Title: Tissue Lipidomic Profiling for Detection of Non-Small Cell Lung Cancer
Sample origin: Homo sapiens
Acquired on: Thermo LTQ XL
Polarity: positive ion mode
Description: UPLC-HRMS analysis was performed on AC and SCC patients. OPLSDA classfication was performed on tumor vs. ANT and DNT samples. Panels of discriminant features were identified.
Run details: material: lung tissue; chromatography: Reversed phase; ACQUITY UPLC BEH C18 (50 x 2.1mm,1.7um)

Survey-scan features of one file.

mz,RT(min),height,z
963.6291,1.59,1.9e7,1
247.2390,1.59,5.0e6,-
510.3881,1.73,2.8e7,1
466.3258,1.76,8.8e7,1
538.3830,1.76,6.4e6,-
456.4018,1.87,2.4e7,-
482.4172,1.87,1.1e7,1
628.1902,1.97,9.1e6,-
328.3190,1.97,8.4e6,-
457.4053,1.97,7.1e6,-
558.4333,2.01,5.9e7,1
508.4326,2.05,7.5e6,-
567.5779,2.05,5.8e6,-
284.2928,2.08,8.0e7,1
552.3986,2.12,1.5e7,-
310.3085,2.14,1.3e8,1
619.6093,2.14,1.9e7,1
593.5939,2.14,1.4e7,1
716.3950,2.18,5.5e6,-
681.4886,2.18,4.9e6,-
336.3243,2.24,1.5e7,1
510.3526,2.25,7.1e6,-
456.4392,2.29,9.8e6,-
431.1772,2.54,1.0e7,1
473.3162,2.62,7.7e6,-
494.3590,2.66,5.6e6,-
590.4524,2.74,8.4e6,1
610.4293,2.74,6.1e6,-
484.4347,2.74,5.3e6,-
510.4504,2.80,7.3e6,1
536.4653,2.88,5.4e6,1
702.2101,2.92,9.8e6,-
703.2110,2.92,8.2e6,1
934.6360,2.93,2.0e7,1
649.6554,3.03,5.9e6,-
338.3397,3.05,2.6e8,1
675.6719,3.05,4.4e7,1
360.3212,3.05,8.1e6,-
312.3243,3.07,1.4e7,-
606.4454,3.07,5.1e6,-
321.3132,3.09,4.8e6,-
580.4298,3.11,6.0e6,-
406.3275,3.19,1.3e7,-
538.3844,3.21,4.6e6,-
484.4706,3.33,1.3e7,-
642.4333,3.37,1.0e7,1
485.4736,3.39,5.1e6,-
647.5098,3.41,1.5e7,1
493.3482,3.45,4.9e6,-
488.3927,3.46,2.0e7,1
121.1220,3.50,1.2e7,-
650.4722,3.52,6.9e6,-
673.5248,3.54,1.7e7,1
567.4553,3.54,6.4e6,-
592.4675,3.56,2.2e7,1
566.4521,3.60,1.6e7,-
552.1938,3.60,6.6e6,1
385.2719,3.62,6.1e6,-
837.5422,3.62,6.0e6,-
384.3453,3.70,1.5e7,-
836.5389,3.70,1.1e7,-
618.4825,3.70,1.0e7,-
539.4838,3.70,5.8e6,-
512.4651,3.72,1.9e7,1
538.4809,3.72,7.5e6,-
670.4643,3.74,2.0e7,1
653.4377,3.76,7.8e6,-
102.0911,3.76,5.6e6,-
776.5741,3.78,5.4e6,-
774.5591,3.80,7.9e6,1
776.2276,3.82,7.6e6,1
735.5600,3.82,4.9e6,-
726.5019,3.84,7.5e6,1
429.3703,3.85,1.6e7,-
812.5386,3.85,8.9e6,1
361.2715,3.85,8.5e6,-
676.4870,3.85,5.8e6,-
795.5111,3.85,4.8e6,-
800.5732,3.87,5.3e6,-
661.5237,3.89,2.4e7,1
702.5016,3.89,1.8e7,-
782.5633,3.89,4.7e6,-
337.2715,3.91,4.7e7,1
752.5178,3.91,1.2e7,1
431.3496,3.91,1.1e7,-
772.5140,3.91,5.4e6,-
789.5409,3.93,9.3e6,-
103.1114,3.93,4.6e6,-
828.5480,3.97,1.2e7,1
366.3705,3.99,7.9e6,-
556.5262,3.99,6.7e6,1
771.5109,4.01,8.6e6,-
719.5647,4.03,5.0e7,1
788.5383,4.03,1.9e7,-
634.4765,4.03,5.8e6,-
687.5388,4.05,1.0e7,1
878.5630,4.05,6.4e6,-
580.4661,4.05,5.6e6,1
798.5585,4.05,4.7e6,-
608.4606,4.07,2.1e7,1
691.5330,4.09,1.2e7,1
804.5467,4.17,6.9e7,1
728.5164,4.19,6.3e7,-
363.2866,4.19,5.7e6,-
670.4623,4.21,9.3e6,-
703.5051,4.21,7.5e6,-
717.5479,4.23,2.6e7,1
821.5243,4.23,6.7e6,-
778.5312,4.25,3.2e7,1
385.2700,4.25,9.7e6,-
722.5251,4.25,5.1e6,-
387.2864,4.25,4.7e6,-
777.4989,4.26,5.0e6,-
512.4985,4.29,6.3e7,1
854.5605,4.29,5.5e7,1
812.5351,4.29,1.3e7,1
838.5506,4.29,1.1e7,-
795.5089,4.29,5.1e6,-
516.4205,4.30,1.7e7,1
870.5912,4.32,7.1e6,1
624.5010,4.34,4.6e6,-
839.5540,4.38,6.6e6,-
675.5354,4.40,7.1e8,1
678.4981,4.42,2.5e8,1
573.4806,4.44,6.0e6,-
1169.7001,4.50,8.3e6,1
701.5497,4.54,4.9e8,1
728.5125,4.54,1.0e8,1
599.4955,4.54,1.6e7,1
788.5323,4.54,1.4e7,1
771.5064,4.54,6.8e6,-
754.5279,4.56,1.2e8,1
798.5538,4.56,5.2e6,-
830.5580,4.60,1.2e8,1
704.5129,4.62,2.3e8,1
594.4776,4.62,2.9e7,1
814.5478,4.62,5.1e6,-
883.5204,4.62,4.8e6,-
339.2849,4.64,2.8e7,-
900.5469,4.64,1.5e7,1
623.4950,4.64,1.4e7,1
719.5598,4.67,1.0e7,-
705.5441,4.70,6.3e6,-
1153.7054,4.71,1.3e7,1
773.5211,4.71,9.5e6,-
742.5278,4.71,8.8e6,-
774.5545,4.73,1.5e7,1
313.2693,4.73,7.4e6,-
734.5596,4.73,5.7e6,-
337.2692,4.75,2.6e7,1
790.5474,4.75,1.5e7,1
808.5023,4.75,1.1e7,1
747.5064,4.75,7.2e6,-
700.5620,4.75,4.6e6,-
856.5711,4.77,1.4e7,1
540.4899,4.87,8.5e6,-
806.5540,4.91,1.1e9,1
677.5459,4.91,4.2e7,1
716.5082,4.91,1.3e7,1
812.5266,4.91,9.5e6,1
795.4994,4.91,8.7e6,-
337.2668,4.93,2.7e7,-
737.4971,4.93,6.0e6,-
707.5177,4.93,5.4e6,-
159.0384,4.93,5.3e6,-
756.5388,4.95,8.4e8,1
730.5239,4.95,6.3e8,1
780.5378,4.95,5.4e8,1
339.2825,4.95,2.9e7,1
790.5428,4.95,1.7e7,1
773.5158,4.95,1.6e7,1
738.4913,4.95,1.3e7,1
736.5689,4.95,7.5e6,-
727.5602,4.95,7.1e6,-
788.5063,4.95,6.7e6,1
185.0728,4.95,6.3e6,-
859.5163,4.95,5.8e6,-
736.5337,4.95,5.3e6,-
599.4914,4.96,2.7e7,1
876.5426,4.96,1.4e7,1
185.0536,4.96,5.8e6,-
124.9974,4.98,1.0e7,-
369.3442,4.98,9.3e6,-
370.3478,4.98,4.6e6,-
689.5453,5.00,9.6e8,1
184.0696,5.00,7.6e7,-
626.5123,5.00,8.9e6,-
523.4618,5.00,7.0e6,-
692.5088,5.02,1.4e8,1
721.5711,5.02,1.5e7,1
782.5567,5.08,9.9e8,1
625.5089,5.12,1.8e7,-
902.5593,5.12,1.3e7,1
784.5010,5.12,7.2e6,1
885.5343,5.12,5.3e6,1
768.5421,5.17,6.0e7,1
852.5476,5.17,8.6e6,-
788.5325,5.19,8.3e6,-
549.4799,5.21,6.8e6,-
716.5676,5.21,5.9e6,-
